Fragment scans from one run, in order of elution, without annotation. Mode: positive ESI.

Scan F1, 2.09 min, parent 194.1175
[107.0492, 3], [135.0441, 40], [147.1168, 1], [148.0395, 1], [148.0758, 1], [148.1121, 2], [149.0600, 3], [166.0860, 2], [176.0710, 2], [176.1070, 9], [194.1177, 100]

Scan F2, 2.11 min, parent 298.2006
[80.0496, 7], [83.0856, 7], [85.0285, 3], [88.0392, 7], [95.0855, 5], [119.0857, 2], [121.1012, 5], [126.0550, 31], [137.0956, 10], [164.1070, 7], [168.1020, 22], [170.1179, 3], [186.1125, 57], [193.1588, 7], [216.1022, 2], [220.0965, 2], [234.0762, 2], [240.1596, 5], [252.0850, 5], [252.1260, 2], [262.1085, 3], [262.1802, 2], [280.0837, 4], [280.1198, 8], [280.1585, 3], [280.1901, 46], [281.1127, 6], [298.2006, 100]

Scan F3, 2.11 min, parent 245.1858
[83.0856, 4], [100.1121, 98], [111.0442, 4], [117.1386, 7], [209.1650, 24], [210.1494, 5], [217.1336, 4], [227.1754, 12], [245.1862, 100]

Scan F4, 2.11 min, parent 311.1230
[81.0699, 11], [83.0493, 100], [85.0648, 5], [87.0440, 15], [101.0597, 11], [124.0757, 5], [127.0752, 14], [129.0911, 5], [131.0857, 5], [141.0911, 29], [159.1015, 4], [176.1063, 4], [204.1020, 4], [207.1133, 5], [221.1289, 5], [247.1075, 9], [248.0921, 9], [251.1020, 4], [265.1168, 18], [265.1521, 5], [266.1017, 5], [275.1045, 9], [275.1357, 7], [276.0849, 4], [293.1124, 47], [293.1493, 25], [294.0964, 14], [311.1225, 81]

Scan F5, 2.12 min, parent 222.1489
[91.0542, 1], [98.0600, 3], [107.0855, 12], [116.0706, 16], [176.1062, 1], [178.1227, 1], [204.1014, 1], [222.1491, 100]

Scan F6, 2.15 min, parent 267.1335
[75.0444, 20], [97.0648, 2], [113.0597, 2], [115.0754, 2], [117.0911, 18], [127.0393, 2], [133.0863, 10], [138.0914, 5], [161.0960, 2], [166.0856, 2], [179.0818, 2], [203.1171, 5], [204.1015, 2], [205.1338, 2], [206.1178, 2], [207.0751, 2], [208.0962, 2], [221.0926, 2], [221.1283, 6], [222.1126, 7], [223.1443, 2], [231.1134, 4], [235.1073, 8], [249.0871, 6], [249.1235, 25], [249.1609, 2], [250.1069, 5], [267.1339, 100]

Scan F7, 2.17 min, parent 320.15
[111.0438, 1], [164.1428, 1], [166.0855, 1], [180.1021, 2], [181.1057, 3], [202.1228, 3], [206.0502, 3], [217.0973, 2], [226.2393, 1], [230.1540, 15], [235.1115, 1], [238.1237, 4], [246.1470, 1], [256.1341, 2], [258.1493, 10], [259.1445, 1], [261.0858, 3], [274.1456, 1], [275.1054, 1], [275.1381, 1], [284.1273, 4], [292.1183, 1], [299.9297, 1], [302.1075, 1], [302.1389, 19], [302.1743, 1], [303.0983, 4], [320.1499, 100]

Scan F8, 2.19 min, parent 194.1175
[107.0491, 3], [135.0441, 38], [148.0759, 1], [148.1118, 2], [149.0597, 3], [166.0865, 1], [170.9733, 1], [176.0707, 1], [176.1071, 9], [194.1178, 100]

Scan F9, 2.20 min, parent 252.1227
[107.0491, 3], [146.0926, 3], [178.0866, 3], [206.0817, 6], [206.1174, 4], [234.0387, 3], [234.0753, 5], [234.1126, 100], [234.1465, 5], [252.1233, 32]

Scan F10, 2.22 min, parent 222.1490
[91.0544, 1], [98.0600, 1], [107.0856, 11], [116.0707, 17], [176.1065, 2], [178.1220, 1], [194.0455, 1], [194.1175, 1], [204.0656, 1], [204.1021, 2], [204.1390, 1], [222.1492, 100]

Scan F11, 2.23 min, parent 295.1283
[103.0389, 2], [126.0554, 2], [138.0913, 2], [161.0961, 2], [188.1078, 2], [189.0910, 2], [206.0815, 2], [206.1174, 4], [207.1134, 2], [217.0990, 2], [231.1140, 5], [232.0975, 6], [233.1281, 8], [234.0767, 2], [234.1125, 2], [235.1093, 2], [249.1242, 9], [250.1071, 6], [251.1400, 5], [259.1067, 5], [260.0908, 2], [263.1028, 5], [267.1347, 2], [277.0836, 4], [277.1179, 31], [277.1527, 5], [278.1027, 6], [295.1292, 100]

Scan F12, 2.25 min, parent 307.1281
[75.0443, 3], [83.0493, 1], [88.0757, 15], [97.0649, 2], [113.0597, 1], [115.0753, 3], [117.0912, 1], [122.0602, 1], [124.0760, 1], [165.0907, 1], [173.0956, 2], [218.0821, 1], [218.1180, 1], [243.1126, 1], [244.0970, 1], [245.1284, 4], [247.1080, 4], [261.1231, 5], [262.0331, 1], [262.1067, 1], [263.1390, 8], [271.1079, 2], [279.1320, 1], [289.0812, 5], [289.1173, 22], [289.1526, 4], [290.1041, 3], [307.1288, 100]

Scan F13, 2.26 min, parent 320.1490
[84.0812, 1], [86.0606, 1], [96.0807, 1], [126.0549, 1], [164.1439, 1], [181.1064, 1], [202.1230, 4], [206.0503, 2], [212.1432, 1], [213.1278, 1], [217.0976, 3], [230.1189, 1], [230.1540, 21], [231.1140, 1], [238.1230, 6], [240.1388, 2], [246.1504, 1], [256.1331, 3], [258.1491, 10], [261.0874, 1], [276.1609, 1], [284.1286, 7], [302.0678, 1], [302.1089, 1], [302.1384, 27], [302.1685, 1], [303.0982, 2], [320.1500, 100]

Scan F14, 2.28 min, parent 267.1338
[75.0443, 9], [93.0547, 1], [105.0704, 1], [115.0753, 4], [117.0912, 11], [124.0759, 3], [127.0391, 1], [133.0859, 6], [138.0551, 1], [138.0913, 3], [147.0808, 2], [150.0911, 1], [152.0706, 1], [152.1063, 2], [179.0820, 2], [203.1181, 4], [205.1342, 2], [208.0967, 4], [221.1294, 7], [222.0766, 1], [222.1126, 5], [231.1145, 9], [235.1071, 1], [249.0871, 4], [249.1234, 39], [249.1621, 2], [250.1077, 5], [267.1337, 100]

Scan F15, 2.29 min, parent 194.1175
[107.0491, 3], [135.0441, 34], [148.0754, 1], [148.1118, 3], [149.0602, 2], [166.0862, 2], [170.9732, 1], [176.0704, 2], [176.1068, 11], [194.1178, 100]

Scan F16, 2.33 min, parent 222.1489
[91.0541, 1], [98.0601, 1], [107.0856, 11], [116.0706, 18], [176.1064, 1], [178.1225, 1], [204.1017, 1], [222.1491, 100]

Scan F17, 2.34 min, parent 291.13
[81.0699, 1], [99.0436, 1], [126.0548, 1], [131.0848, 1], [152.0706, 1], [161.0959, 1], [202.1221, 1], [217.0987, 1], [227.1182, 3], [229.0980, 1], [229.1329, 3], [230.1181, 1], [231.1145, 1], [245.0924, 2], [245.1290, 5], [246.1122, 1], [247.1108, 1], [247.1425, 3], [255.1146, 1], [259.1081, 1], [263.1396, 2], [273.0875, 3], [273.1230, 25], [273.1551, 2], [274.0723, 1], [274.1058, 1], [274.1435, 1], [291.1339, 100]

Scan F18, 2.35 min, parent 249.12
[97.0648, 3], [98.0967, 1], [115.0753, 6], [127.0392, 3], [139.0391, 3], [188.0935, 2], [203.0837, 2], [203.1189, 11], [204.1017, 1], [205.1344, 3], [216.0892, 3], [221.0930, 2], [231.0397, 3], [231.0794, 5], [231.1129, 65], [231.1474, 11], [249.1237, 100]

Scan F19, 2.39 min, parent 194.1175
[80.0496, 1], [107.0492, 3], [121.0648, 1], [124.0504, 3], [135.0440, 40], [148.0755, 1], [148.1121, 2], [149.0601, 4], [150.0913, 1], [166.0863, 2], [170.9728, 1], [176.0704, 4], [176.1069, 8], [176.1437, 3], [194.1175, 100]

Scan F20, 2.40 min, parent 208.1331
[115.0752, 2], [146.0715, 1], [149.0598, 5], [151.0754, 5], [161.0832, 2], [162.0914, 2], [163.0390, 2], [164.0711, 1], [164.0830, 3], [165.0911, 33], [176.1070, 3], [177.0913, 4], [179.1067, 19], [180.1022, 1], [184.9690, 1], [190.0498, 2], [190.0862, 6], [190.1219, 4], [191.0915, 1], [191.1060, 1], [193.1094, 2], [208.1332, 100]

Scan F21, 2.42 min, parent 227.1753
[79.0545, 1], [83.0855, 2], [86.0963, 1], [93.0697, 1], [96.0808, 16], [97.0648, 2], [100.1121, 52], [113.1073, 3], [114.0915, 10], [121.0649, 2], [124.0758, 3], [125.0602, 1], [135.0805, 1], [138.0915, 2], [149.0236, 3], [149.0598, 1], [163.0753, 1], [167.0703, 3], [181.0862, 2], [182.0822, 2], [209.0791, 1], [209.1317, 4], [209.1649, 36], [227.1753, 100]

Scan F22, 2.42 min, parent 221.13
[87.0439, 1], [120.0799, 1], [132.0200, 1], [133.1006, 1], [146.0841, 3], [163.0858, 2], [164.0938, 1], [175.0861, 2], [175.1233, 11], [176.1065, 2], [177.1026, 2], [177.1384, 1], [188.0943, 1], [193.0603, 1], [193.0968, 2], [193.1338, 4], [203.0329, 1], [203.0811, 3], [203.1180, 27], [204.1018, 2], [221.1285, 100]

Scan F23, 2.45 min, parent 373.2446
[86.0964, 14], [97.0285, 4], [101.0599, 41], [118.0860, 8], [126.0549, 5], [137.0605, 4], [138.0546, 3], [147.0777, 5], [153.1025, 6], [154.0863, 74], [186.1125, 100], [203.0709, 4], [203.1393, 36], [245.0793, 4], [247.0968, 4], [252.1681, 3], [263.0907, 4], [271.1651, 30], [277.0713, 4], [288.1908, 27], [310.0932, 6], [319.0835, 5], [320.0808, 4], [338.0879, 6], [338.1257, 5], [355.0997, 5], [355.1660, 4], [356.2191, 8]

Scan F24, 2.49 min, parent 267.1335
[75.0443, 10], [105.0699, 2], [115.0753, 2], [117.0910, 9], [120.0807, 2], [124.0757, 2], [133.0856, 5], [154.0861, 2], [166.1225, 5], [175.0744, 2], [179.0814, 6], [193.0850, 2], [203.1189, 2], [204.1018, 2], [205.1340, 4], [207.0770, 2], [208.0972, 2], [221.1285, 7], [222.1130, 10], [223.1450, 2], [231.1132, 11], [232.0966, 2], [235.1071, 2], [249.0943, 2], [249.1237, 37], [249.1605, 2], [250.1081, 8], [267.1336, 100]

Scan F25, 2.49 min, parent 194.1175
[107.0491, 3], [121.0645, 2], [124.0502, 4], [135.0441, 46], [148.0744, 2], [148.1115, 2], [149.0600, 5], [166.0857, 2], [176.0704, 3], [176.1070, 7], [194.1172, 100]

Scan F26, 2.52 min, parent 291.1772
[157.0838, 100], [191.0818, 3], [229.1332, 3], [245.1298, 7], [246.1129, 2], [247.1442, 3], [273.0863, 3], [273.1234, 18], [273.1581, 2]

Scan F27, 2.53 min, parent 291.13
[125.0599, 3], [157.0838, 100], [184.0976, 4], [191.0826, 2], [229.1340, 2], [231.1129, 2], [245.1282, 3], [247.1447, 3], [273.0880, 4], [273.1237, 16]

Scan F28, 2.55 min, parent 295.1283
[120.0812, 3], [124.0759, 6], [131.0856, 3], [145.1017, 3], [159.0811, 3], [161.0959, 7], [166.0870, 3], [175.0763, 3], [204.1023, 6], [206.1177, 3], [219.1124, 14], [221.1296, 3], [231.1131, 8], [232.0972, 8], [233.1288, 8], [235.0607, 10], [249.1257, 15], [250.1079, 6], [250.1427, 3], [259.1075, 4], [260.0918, 6], [263.1041, 4], [263.1398, 8], [277.0717, 11], [277.1183, 52], [277.1532, 7], [278.1030, 8], [295.1292, 100]

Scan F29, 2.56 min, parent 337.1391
[110.0599, 2], [111.0442, 3], [124.0756, 3], [131.0857, 3], [175.0760, 3], [187.0763, 3], [188.0704, 3], [199.1123, 3], [203.0704, 3], [217.0845, 3], [227.1074, 3], [247.1431, 3], [259.1068, 3], [273.1212, 8], [274.1063, 3], [275.1384, 6], [277.1180, 8], [291.0948, 9], [291.1331, 12], [293.1503, 6], [301.1178, 10], [302.1019, 5], [305.1134, 3], [319.0904, 11], [319.1283, 41], [319.1647, 7], [320.1146, 6], [337.1395, 100]

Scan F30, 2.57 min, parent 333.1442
[171.0798, 2], [185.0959, 2], [227.1191, 2], [242.1049, 6], [255.1123, 5], [283.1076, 2], [287.0984, 2], [301.1177, 82], [315.0954, 5], [315.1327, 10], [333.1453, 100]

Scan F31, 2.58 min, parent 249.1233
[75.0442, 1], [115.0753, 2], [163.0868, 1], [188.0945, 1], [189.1035, 1], [203.0821, 1], [203.1193, 2], [205.1334, 1], [231.0769, 1], [231.1131, 17], [231.1496, 2], [249.1234, 100]

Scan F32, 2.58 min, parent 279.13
[131.0703, 12], [145.1014, 5], [147.0921, 5], [149.0234, 38], [159.0806, 6], [163.0871, 11], [175.0742, 5], [188.0945, 10], [190.0862, 6], [217.0981, 13], [217.1333, 6], [219.0587, 14], [219.1142, 15], [220.0979, 6], [229.0969, 12], [233.1299, 21], [234.1134, 10], [235.0707, 5], [235.1447, 9], [243.1123, 6], [244.0974, 5], [247.1078, 100], [251.1391, 4], [261.0406, 5], [261.0865, 22], [261.1236, 68], [261.1566, 5], [262.1070, 16]

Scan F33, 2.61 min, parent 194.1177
[107.0493, 3], [121.0651, 2], [135.0441, 41], [136.0762, 1], [149.0596, 4], [162.0912, 3], [166.0503, 1], [176.0704, 5], [176.1069, 6], [181.0728, 1], [194.1180, 100]

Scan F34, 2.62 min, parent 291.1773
[136.0752, 2], [138.0552, 7], [139.0586, 9], [157.0839, 100], [228.1026, 2], [231.1124, 5], [245.1279, 6], [246.1131, 4], [247.1443, 4], [255.1493, 8], [259.1103, 5], [273.0870, 7], [273.1237, 24], [273.1600, 10], [274.1084, 5]

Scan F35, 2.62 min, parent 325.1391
[124.0761, 7], [140.0708, 13], [152.0712, 5], [166.0500, 6], [173.0970, 8], [175.0757, 6], [189.0918, 5], [191.0704, 5], [201.0915, 5], [215.1069, 6], [218.1178, 7], [224.0935, 6], [234.1126, 6], [246.1127, 5], [248.0924, 5], [261.1203, 7], [262.1061, 12], [263.1396, 6], [279.1339, 14], [280.1168, 9], [289.1163, 11], [290.1028, 10], [293.1132, 8], [307.0888, 10], [307.1287, 48], [307.1664, 5], [308.1142, 15], [325.1397, 100]

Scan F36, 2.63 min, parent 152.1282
[103.0754, 100], [135.1016, 20]

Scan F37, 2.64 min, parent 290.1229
[84.0447, 5], [96.0443, 7], [98.0602, 6], [109.0283, 3], [126.0551, 18], [138.0551, 100], [144.0657, 22], [168.0659, 16], [186.0761, 11], [244.1341, 3], [272.1320, 3], [272.1664, 3]

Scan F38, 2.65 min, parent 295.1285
[86.0966, 16], [120.0807, 7], [122.0601, 3], [124.0761, 6], [136.0761, 3], [138.0914, 3], [140.0703, 3], [166.0859, 3], [189.0901, 3], [206.1177, 3], [231.1127, 8], [232.0967, 8], [233.1285, 7], [234.1129, 3], [235.0608, 7], [235.1086, 6], [249.1230, 17], [250.1072, 3], [250.1462, 5], [259.1077, 3], [260.0932, 5], [263.1019, 5], [263.1386, 3], [277.0720, 8], [277.1179, 39], [277.1537, 11], [278.1024, 10], [295.1288, 100]

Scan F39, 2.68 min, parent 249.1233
[75.0443, 2], [95.0489, 1], [97.0650, 3], [99.0441, 1], [115.0755, 9], [122.0602, 1], [147.0803, 1], [152.0706, 3], [157.1014, 1], [159.0916, 1], [175.0746, 1], [187.0862, 2], [188.0928, 1], [190.1215, 1], [203.0833, 1], [203.1209, 5], [204.1019, 3], [205.1344, 1], [213.0653, 3], [216.0897, 1], [217.0977, 3], [221.0916, 1], [221.1288, 2], [231.0786, 8], [231.1131, 36], [231.1490, 2], [232.0970, 3], [249.1239, 100]

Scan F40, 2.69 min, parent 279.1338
[124.0758, 1], [145.1011, 1], [147.0918, 2], [149.0236, 13], [163.0869, 17], [174.0913, 1], [187.0754, 1], [190.1222, 1], [192.1020, 1], [205.0991, 1], [206.1177, 1], [216.1022, 3], [217.0999, 5], [217.1328, 3], [219.0572, 5], [219.0773, 1], [233.0953, 1], [233.1291, 12], [234.1128, 3], [235.1447, 2], [243.1138, 3], [247.1064, 5], [251.1025, 1], [261.0868, 5], [261.1233, 21], [261.1614, 3], [262.1067, 4], [279.1344, 100]

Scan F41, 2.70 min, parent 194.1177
[107.0491, 2], [135.0442, 35], [136.0762, 2], [137.0828, 2], [148.0758, 1], [149.0601, 3], [162.0542, 1], [166.0865, 2], [176.0706, 3], [176.1069, 5], [194.1179, 100]

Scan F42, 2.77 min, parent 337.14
[111.0441, 3], [124.0758, 5], [131.0861, 4], [138.0914, 2], [159.0804, 3], [171.0802, 3], [173.0966, 3], [183.1174, 4], [217.0865, 5], [227.1079, 3], [230.1177, 3], [245.0811, 5], [246.1129, 4], [259.1065, 6], [273.1209, 7], [274.1074, 4], [275.1375, 6], [277.1171, 7], [291.0942, 5], [291.1334, 18], [292.1177, 5], [301.1153, 7], [305.1133, 8], [319.0900, 9], [319.1284, 35], [319.1646, 5], [320.1140, 9], [337.1393, 100]

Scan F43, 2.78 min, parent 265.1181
[166.1090, 9], [174.0923, 2], [176.1070, 2], [188.0924, 3], [201.1027, 3], [203.1178, 5], [204.1020, 3], [219.1165, 4], [220.0973, 3], [220.1341, 2], [221.1288, 6], [229.0978, 32], [229.1340, 3], [230.0817, 7], [237.1236, 2], [247.1079, 66], [247.1443, 13], [248.0919, 16], [248.1285, 3], [265.1186, 100]

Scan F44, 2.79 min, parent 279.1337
[87.0443, 1], [110.0601, 1], [124.0758, 3], [136.0761, 1], [145.1010, 1], [147.0920, 4], [149.0235, 10], [163.0867, 1], [170.0818, 1], [173.0965, 3], [187.0872, 3], [188.0942, 3], [190.1229, 3], [216.1025, 4], [217.1343, 3], [218.1177, 1], [219.0569, 6], [219.1140, 3], [233.1319, 5], [234.1133, 3], [235.1444, 4], [243.1127, 3], [247.1079, 21], [261.0869, 5], [261.1233, 23], [261.1597, 3], [262.1067, 4], [279.1346, 100]

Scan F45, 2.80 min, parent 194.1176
[107.0494, 4], [121.0649, 2], [135.0441, 43], [137.0825, 2], [148.0389, 2], [148.0759, 2], [148.1119, 2], [149.0596, 3], [150.0912, 2], [152.0708, 4], [162.0549, 4], [162.0907, 1], [166.0868, 2], [176.0696, 3], [176.1072, 12], [194.1178, 100]

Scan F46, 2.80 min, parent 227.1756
[83.0857, 4], [100.1122, 100], [139.0866, 2], [209.1651, 32], [227.1756, 42]

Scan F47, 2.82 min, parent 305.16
[122.0603, 5], [129.0182, 100], [140.0707, 9], [157.0130, 10], [157.1007, 5], [185.0815, 28], [185.0957, 6], [189.1025, 13], [204.1249, 4], [243.1117, 5], [245.0922, 6], [245.1289, 10], [259.1065, 17], [259.1434, 4], [261.1226, 5], [261.1608, 5], [273.1229, 22], [277.1180, 5], [287.1023, 38], [287.1378, 26]

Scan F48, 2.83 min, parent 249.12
[97.0649, 3], [115.0756, 5], [188.0944, 4], [203.1199, 9], [204.1026, 2], [216.0898, 6], [231.0763, 6], [231.1131, 100], [232.0973, 4]

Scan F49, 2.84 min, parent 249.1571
[115.0755, 1], [188.0944, 1], [203.1192, 2], [216.0895, 1], [231.0758, 1], [231.1131, 18], [231.1496, 1], [232.0970, 1], [249.1573, 100]

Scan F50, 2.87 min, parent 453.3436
[100.1122, 35], [209.1651, 22], [227.1758, 100]

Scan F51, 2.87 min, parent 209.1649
[82.0652, 13], [83.0857, 18], [84.0807, 4], [93.0699, 2], [100.1121, 82], [105.0696, 2], [110.0603, 12], [120.0441, 4], [121.0647, 2], [127.0865, 11], [128.0705, 3], [135.0807, 9], [138.0547, 2], [139.0865, 23], [149.0596, 4], [149.0959, 4], [163.0752, 3], [164.1070, 8], [165.0548, 3], [191.0814, 6], [191.1179, 11], [192.1013, 5], [192.1373, 3], [209.1649, 100]

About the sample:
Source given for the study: environmental samples
Mass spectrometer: Q Exactive
Study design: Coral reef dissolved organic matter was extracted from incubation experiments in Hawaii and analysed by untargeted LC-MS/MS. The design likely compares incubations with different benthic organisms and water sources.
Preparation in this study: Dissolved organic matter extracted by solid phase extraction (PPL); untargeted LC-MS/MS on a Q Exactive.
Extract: solid phase extraction PPL
Material: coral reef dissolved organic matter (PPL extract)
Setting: coral reef incubation experiment
Study: Coral reef DOM - REACTOME Hawaii 2017
